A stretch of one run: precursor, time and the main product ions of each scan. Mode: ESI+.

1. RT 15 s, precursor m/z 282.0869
strong (>30%): 143.019 155.018 161.029 173.030 185.029 192.054 203.039
medium (5-30%): 127.039 138.034 153.040 167.018 174.038 183.050 221.049

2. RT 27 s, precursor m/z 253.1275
strong (>30%): 195.113
medium (5-30%): 98.060 110.073 120.080 125.073 167.117 169.132 196.116 197.129
weak (<5%): 122.099 124.112 127.042 135.068 138.057

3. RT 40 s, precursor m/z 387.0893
strong (>30%): 135.004 207.025
medium (5-30%): 208.026 239.043 261.056
weak (<5%): 181.071 259.013

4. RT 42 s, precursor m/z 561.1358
strong (>30%): 181.072 203.052 417.095
medium (5-30%): 182.074 204.058 221.064 255.040 273.050 299.065 327.062 345.071 399.083 418.100 435.105

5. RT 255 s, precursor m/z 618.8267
strong (>30%): 477.989 540.007 558.018
medium (5-30%): 291.939 331.954 333.949 351.959 393.972 413.977 415.972 455.987 457.983 475.994 541.012

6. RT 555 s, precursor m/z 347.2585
strong (>30%): 133.030 151.039
medium (5-30%): 107.049 133.066 135.045 145.060 147.082 152.041 161.059 162.064 175.078 179.071 193.085 347.263

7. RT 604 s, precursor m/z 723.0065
strong (>30%): 175.135 409.264 435.286 438.287 438.793 439.286 467.312 467.815 496.329 525.350 525.851 583.390 612.424 670.448

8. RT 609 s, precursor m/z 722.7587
strong (>30%): 351.229 409.769 438.291 454.969 467.303 496.834 525.352 525.853 554.366 583.392 612.401 641.434 641.936 670.446

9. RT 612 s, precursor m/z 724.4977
strong (>30%): 724.499
medium (5-30%): 117.090 157.122 380.254 409.265 438.295 447.290 467.305 525.354 554.372 583.382 612.411 612.914 679.455

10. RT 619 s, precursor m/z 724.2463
strong (>30%): 724.245
medium (5-30%): 117.090 380.246 409.269 438.286 467.297 525.349 554.378 670.455
weak (<5%): 409.768 415.937 496.320 641.432 641.939

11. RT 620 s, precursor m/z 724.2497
strong (>30%): 724.247
medium (5-30%): 117.094 389.258 409.770 415.940 438.291 496.326 554.366 554.882 583.393 612.417 641.431 670.960
weak (<5%): 380.246

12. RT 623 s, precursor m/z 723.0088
strong (>30%): 117.091 380.244 409.268 409.765 438.288 467.310 496.337 525.347 554.371 583.394 612.917 641.438 679.461 699.484

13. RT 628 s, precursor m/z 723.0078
strong (>30%): 117.091 175.134 351.223 380.237 409.268 438.288 447.293 496.332 525.348 554.373 554.878 583.904 612.417 641.942

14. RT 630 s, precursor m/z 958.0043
strong (>30%): 957.996
medium (5-30%): 99.079 117.090 175.131 284.817 409.266 438.294 467.313 496.326 525.353 583.397 641.441 670.463 795.538

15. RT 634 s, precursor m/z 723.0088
strong (>30%): 175.133 380.245 389.256 409.267 438.287 467.305 493.662 496.332 525.352 554.372 554.873 583.395 612.412 670.457

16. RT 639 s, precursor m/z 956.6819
strong (>30%): 117.091 157.119 186.124 409.267 438.286 467.307 496.329 525.357 554.366 583.392 612.413 641.435 641.935 670.457

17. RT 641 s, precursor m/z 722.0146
strong (>30%): 380.247 409.264 415.939 435.287 438.287 454.969 467.308 493.660 496.330 525.351 554.367 583.392 612.412 670.461

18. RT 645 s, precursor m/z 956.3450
strong (>30%): 117.092 157.120 175.134 380.250 409.271 438.287 467.310 496.329 496.834 554.372 583.400 583.894 612.416 641.436

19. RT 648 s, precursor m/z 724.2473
strong (>30%): 724.246
medium (5-30%): 117.090 186.126 409.266 438.290 496.331 525.352 554.376 583.391 612.412 641.435
weak (<5%): 380.249 583.903 612.923

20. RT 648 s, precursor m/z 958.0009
strong (>30%): 957.998
medium (5-30%): 117.092 175.132 186.125 438.286 467.310 467.810 496.328 525.355 554.375 554.879 583.392 612.415 641.433

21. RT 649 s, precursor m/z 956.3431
strong (>30%): 117.091 175.132 233.177 496.330 496.830 525.353 525.857 554.378 583.391 583.897 612.910 641.433 670.454 670.955

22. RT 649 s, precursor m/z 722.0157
strong (>30%): 380.246 409.267 435.286 438.288 454.968 467.310 474.312 496.327 525.354 525.849 554.373 583.393 612.412 641.430

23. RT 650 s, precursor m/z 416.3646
strong (>30%): 151.075
medium (5-30%): 150.068 152.079 177.089 191.107 416.365
weak (<5%): 80.949 123.080 135.084

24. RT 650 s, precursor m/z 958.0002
strong (>30%): 957.999
medium (5-30%): 117.090 438.286 467.308 496.327 525.352 525.852 554.372 554.872 583.390 612.413 641.433
weak (<5%): 583.900 911.621

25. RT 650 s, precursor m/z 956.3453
strong (>30%): 175.132 409.265 467.314 496.330 496.829 525.352 554.368 583.392 583.895 612.415 612.914 670.459 699.473 699.982

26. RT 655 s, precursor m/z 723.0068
strong (>30%): 380.246 409.267 438.289 467.311 467.808 496.330 525.350 525.851 554.373 583.393 583.898 612.410 641.434 641.938

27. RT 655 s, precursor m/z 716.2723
strong (>30%): 117.091 186.124 380.246 389.250 409.267 438.286 447.292 467.309 496.330 525.351 525.853 554.372 583.393 612.413

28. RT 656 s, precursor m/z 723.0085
strong (>30%): 117.091 380.246 409.269 438.287 438.788 467.310 496.331 525.352 554.374 554.872 583.394 612.412 641.935 670.461

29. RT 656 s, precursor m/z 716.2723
strong (>30%): 117.091 175.134 186.123 233.174 380.245 409.267 438.289 447.294 467.309 496.328 525.349 554.373 583.393 612.414

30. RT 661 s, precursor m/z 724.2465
strong (>30%): 724.247
medium (5-30%): 438.289 467.309 496.332 525.349 554.370 583.391 670.454
weak (<5%): 409.265 438.787 612.414 612.916 641.439 641.937

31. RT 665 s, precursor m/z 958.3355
strong (>30%): 958.334
medium (5-30%): 438.288 467.308 496.330 496.837 525.351 554.372 583.394 612.410 641.435 699.472
weak (<5%): 438.788 612.918 670.955

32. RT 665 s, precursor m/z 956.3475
strong (>30%): 409.270 438.290 467.307 467.809 496.831 525.354 525.856 554.372 583.390 583.893 612.416 612.917 641.435 699.477

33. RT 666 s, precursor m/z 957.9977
strong (>30%): 957.998
medium (5-30%): 438.289 496.332 525.350 554.371 554.875 583.392 612.418 641.432
weak (<5%): 467.307 496.836 612.914 641.940 670.457

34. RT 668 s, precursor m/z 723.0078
strong (>30%): 409.266 438.287 438.791 467.309 467.811 496.331 525.352 554.373 554.875 583.391 612.413 612.915 641.435 670.455

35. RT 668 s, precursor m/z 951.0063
strong (>30%): 117.090 409.268 438.288 447.291 467.311 496.331 525.352 554.374 583.392 583.894 612.413 641.433 670.461 699.478

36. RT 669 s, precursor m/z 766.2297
strong (>30%): 723.995 724.246 724.497 724.749
medium (5-30%): 101.070 190.904 203.054 724.991 725.248

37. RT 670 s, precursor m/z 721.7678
strong (>30%): 380.249 409.267 416.273 435.288 438.290 438.793 467.309 473.979 496.331 525.352 554.372 583.393 612.412 612.916

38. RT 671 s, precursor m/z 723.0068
strong (>30%): 389.252 409.267 438.289 467.309 467.810 496.332 525.351 554.371 554.874 583.393 583.894 612.413 612.915 641.434

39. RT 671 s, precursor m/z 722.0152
strong (>30%): 380.246 409.267 415.939 416.273 435.286 438.288 467.309 473.983 474.316 496.331 525.350 554.373 583.396 641.437

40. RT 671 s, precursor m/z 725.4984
strong (>30%): 723.995
medium (5-30%): 409.267 438.290 467.312 496.328 525.351 554.370 583.392 612.414 641.440 670.456 725.499
weak (<5%): 525.852 583.895

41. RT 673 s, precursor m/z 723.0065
strong (>30%): 380.246 409.267 438.288 467.310 496.330 496.834 525.350 554.372 583.393 583.897 612.413 612.915 641.434 641.938

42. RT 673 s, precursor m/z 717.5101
strong (>30%): 380.247 409.265 415.937 435.285 438.287 447.293 454.972 467.310 473.979 496.330 525.350 554.370 583.392 612.414

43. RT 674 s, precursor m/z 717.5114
strong (>30%): 380.246 409.267 415.938 435.286 438.287 447.290 454.970 467.311 496.330 525.349 554.372 583.393 612.416 641.434

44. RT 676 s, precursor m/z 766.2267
strong (>30%): 724.000 724.246 724.497 724.750
medium (5-30%): 724.996 725.245 725.494
weak (<5%): 725.198

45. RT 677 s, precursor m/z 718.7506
strong (>30%): 380.248 409.267 415.939 435.284 438.288 447.294 467.310 473.980 496.330 525.348 554.374 583.391 612.413 641.435

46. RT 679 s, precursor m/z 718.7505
strong (>30%): 380.245 389.252 409.268 415.940 435.287 438.286 467.310 496.331 525.350 525.854 554.373 583.393 612.414 641.435

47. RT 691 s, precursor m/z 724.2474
strong (>30%): 724.247
medium (5-30%): 554.371 583.393
weak (<5%): 380.247 409.266 438.287 467.310 496.329 525.351 583.894 612.415 641.435 641.937 670.454

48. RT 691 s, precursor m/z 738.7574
strong (>30%): 723.995 724.249 724.502 724.746 738.756
medium (5-30%): 409.273 438.787 493.332 496.837 525.352 554.374 612.414 725.001 736.024

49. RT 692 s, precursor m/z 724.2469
strong (>30%): 724.247
weak (<5%): 380.247 409.269 438.288 447.295 467.307 496.331 496.832 525.349 554.371 583.391 583.895 612.412 670.458

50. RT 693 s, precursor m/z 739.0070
strong (>30%): 723.998 724.247 724.500 724.747 739.010
medium (5-30%): 415.944 438.292 525.351 554.375 612.409 641.434 670.953 724.996 737.495

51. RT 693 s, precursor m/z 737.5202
strong (>30%): 723.997 724.248 724.500 724.750
medium (5-30%): 435.293 525.354 554.374 583.392 612.421 670.453 725.009 728.508 729.003 735.470

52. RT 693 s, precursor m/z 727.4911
strong (>30%): 723.995 724.246 724.498 724.748
medium (5-30%): 724.998 725.251 725.501

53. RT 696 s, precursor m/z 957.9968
strong (>30%): 957.998
medium (5-30%): 467.310 496.329 554.372 583.390
weak (<5%): 409.268 438.287 467.811 525.348 583.893 612.417 641.436 670.455 699.479

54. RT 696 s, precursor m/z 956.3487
strong (>30%): 409.264 438.289 467.309 467.811 496.331 525.352 554.369 554.875 583.393 583.894 612.416 612.914 641.434 641.934

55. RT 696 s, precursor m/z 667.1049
strong (>30%): 667.103
medium (5-30%): 417.244

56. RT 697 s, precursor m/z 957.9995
strong (>30%): 957.998
medium (5-30%): 496.328 554.375 583.391
weak (<5%): 438.288 467.310 496.831 525.352 525.852 583.899 612.410 641.433 641.940 699.476

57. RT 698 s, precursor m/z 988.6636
strong (>30%): 988.661
medium (5-30%): 87.047 244.167 591.368 765.500 957.988 958.334 986.192
weak (<5%): 417.247 475.286 496.324 823.543 986.689

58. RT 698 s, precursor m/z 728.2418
strong (>30%): 724.496 724.749 724.998 725.251
medium (5-30%): 724.247 725.497
weak (<5%): 554.371 685.435 723.995 724.924 725.752

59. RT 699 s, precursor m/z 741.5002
strong (>30%): 723.995 724.245 724.501 738.507 738.757 739.008 739.260 739.510
medium (5-30%): 467.812 583.387 724.751 725.003 725.253 739.763

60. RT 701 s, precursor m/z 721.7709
strong (>30%): 380.247 409.270 435.285 438.288 467.310 473.982 496.330 525.352 525.852 554.373 583.394 612.414 641.433 670.457

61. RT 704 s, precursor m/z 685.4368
strong (>30%): 685.436
weak (<5%): 685.252

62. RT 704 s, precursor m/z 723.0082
strong (>30%): 685.436 686.440
medium (5-30%): 409.268 438.286 467.309 496.329 525.352 525.851 554.372 554.873 583.392 583.894 612.415 641.434

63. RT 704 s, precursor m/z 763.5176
strong (>30%): 101.071
medium (5-30%): 102.073 723.989 724.247 724.494 724.747
weak (<5%): 101.044 724.993 725.251

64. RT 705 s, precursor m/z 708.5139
strong (>30%): 495.266 551.329 552.332 607.391 608.394 663.457 664.455
medium (5-30%): 117.090 439.198 496.269 553.336 609.399 665.462
weak (<5%): 497.266

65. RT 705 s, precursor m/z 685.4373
strong (>30%): 685.437

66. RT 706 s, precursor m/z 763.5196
strong (>30%): 101.071
medium (5-30%): 723.991 724.246 724.497 724.745
weak (<5%): 102.075 725.000

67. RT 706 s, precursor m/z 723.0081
strong (>30%): 685.437 686.441
medium (5-30%): 551.328
weak (<5%): 438.288 467.309 495.267 496.330 525.351 554.371 583.393 607.394 641.435 663.454 687.442

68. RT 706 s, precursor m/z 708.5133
strong (>30%): 495.268 551.330 552.335 607.392 608.396 663.454 664.457
medium (5-30%): 439.205 496.271 553.336 609.395 665.461
weak (<5%): 117.092 440.213

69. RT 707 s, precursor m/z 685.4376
strong (>30%): 685.437

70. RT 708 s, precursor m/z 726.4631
strong (>30%): 685.437 723.996 724.247 724.498 724.749
medium (5-30%): 686.441 687.444
weak (<5%): 467.312 496.330 554.372 583.393 612.415 641.440

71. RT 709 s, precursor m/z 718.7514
strong (>30%): 380.244 409.265 435.287 438.289 447.290 467.310 473.984 496.330 525.352 525.851 554.372 583.394 612.413 670.456

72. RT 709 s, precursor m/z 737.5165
strong (>30%): 554.372 723.996 724.244 724.499 724.740
medium (5-30%): 389.252 409.264 438.290 467.309 493.331 496.327 583.392 583.894 670.456

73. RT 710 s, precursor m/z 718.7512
strong (>30%): 380.244 409.266 438.289 447.293 467.309 493.330 496.328 525.350 554.371 554.875 583.391 583.894 612.418 641.434

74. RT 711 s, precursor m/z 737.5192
strong (>30%): 467.310 723.995 724.244 724.496 724.748
medium (5-30%): 380.244 438.291 447.296 525.350 554.364 554.873 612.911 641.437 724.998

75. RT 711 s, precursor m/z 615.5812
strong (>30%): 615.578
weak (<5%): 613.548

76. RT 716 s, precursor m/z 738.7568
strong (>30%): 738.757
medium (5-30%): 438.287 467.307 583.891 723.998 724.246 724.499 724.750 724.994
weak (<5%): 409.265 554.368 583.395 641.432 670.460

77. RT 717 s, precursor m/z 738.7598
strong (>30%): 738.758
medium (5-30%): 438.290 554.370 724.001 724.251 724.497 724.750
weak (<5%): 380.246 409.270 467.307 496.327 612.414 725.001 725.261

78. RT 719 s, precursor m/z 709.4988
strong (>30%): 641.512 642.515
medium (5-30%): 90.978 108.087 137.109 551.330 607.397 643.512 663.449 705.799 706.136 706.471 706.804
weak (<5%): 496.333

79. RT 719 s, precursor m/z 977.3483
strong (>30%): 977.346
medium (5-30%): 233.175 409.264 438.286 467.312 641.431 641.516 670.456 670.955 957.664 957.996 958.335 958.669 959.003

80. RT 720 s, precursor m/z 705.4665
strong (>30%): 641.512 705.467
medium (5-30%): 117.093 607.385 642.515
weak (<5%): 481.810 495.267 690.129

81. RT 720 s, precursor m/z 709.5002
strong (>30%): 641.513 642.516 706.136
medium (5-30%): 108.088 115.076 551.329 643.523 663.458 705.803 706.473 706.807
weak (<5%): 166.127 496.330 607.394

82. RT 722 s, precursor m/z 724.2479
strong (>30%): 724.247
medium (5-30%): 685.437
weak (<5%): 409.266 438.289 467.310 496.328 496.832 525.353 554.375 583.393 612.417 612.918 641.434 670.958

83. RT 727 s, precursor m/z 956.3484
strong (>30%): 186.124 438.286 467.306 496.328 496.830 525.351 525.853 554.377 583.391 583.899 612.416 641.436 670.457 728.999

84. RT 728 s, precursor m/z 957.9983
strong (>30%): 957.999
medium (5-30%): 438.292 496.329 525.345
weak (<5%): 409.266 467.309 496.831 554.873 583.392 612.414 612.918 641.938 670.451 670.959

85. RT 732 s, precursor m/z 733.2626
strong (>30%): 380.248 409.266 435.293 438.289 447.295 467.308 474.319 496.328 496.833 525.349 583.394 641.433 641.932 699.477

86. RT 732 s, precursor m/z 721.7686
strong (>30%): 351.226 380.245 409.269 415.940 435.287 438.290 447.292 454.968 467.311 496.332 525.352 525.858 583.396 612.417

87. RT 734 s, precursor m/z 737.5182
strong (>30%): 380.247 409.269 438.290 454.966 496.332 525.348 554.375 612.414 612.916 641.435 670.459 723.994 724.243 724.494

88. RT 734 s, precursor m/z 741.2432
strong (>30%): 738.507 738.758 739.008 739.260
medium (5-30%): 724.248 724.499 739.509
weak (<5%): 438.288 496.329 583.902 612.915 723.999 724.750

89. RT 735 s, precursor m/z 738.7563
strong (>30%): 738.757
medium (5-30%): 525.351 554.371 723.997 724.246 724.497
weak (<5%): 409.269 467.306 467.812 496.334 554.873 583.393 670.455 724.750

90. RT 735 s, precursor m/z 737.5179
strong (>30%): 409.268 438.289 467.310 496.330 525.353 554.376 583.394 612.914 641.434 670.457 699.477 723.996 724.246 724.501

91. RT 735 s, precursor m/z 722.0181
strong (>30%): 409.268 435.285 438.290 467.310 473.984 474.316 496.333 525.353 554.374 583.392 612.414 612.917 641.432 685.438

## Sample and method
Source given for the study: food metagenome
Instrument: maXis
Sample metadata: material: beverage; food category: beverage_nonalcoholic; extract: ethanol-water (9:1); method: C18 reverse phase UHPLC, ESI positive, Bruker maXis impact HD; setting: liquid
Study: GFOP - Food - Beverage - Data set 1
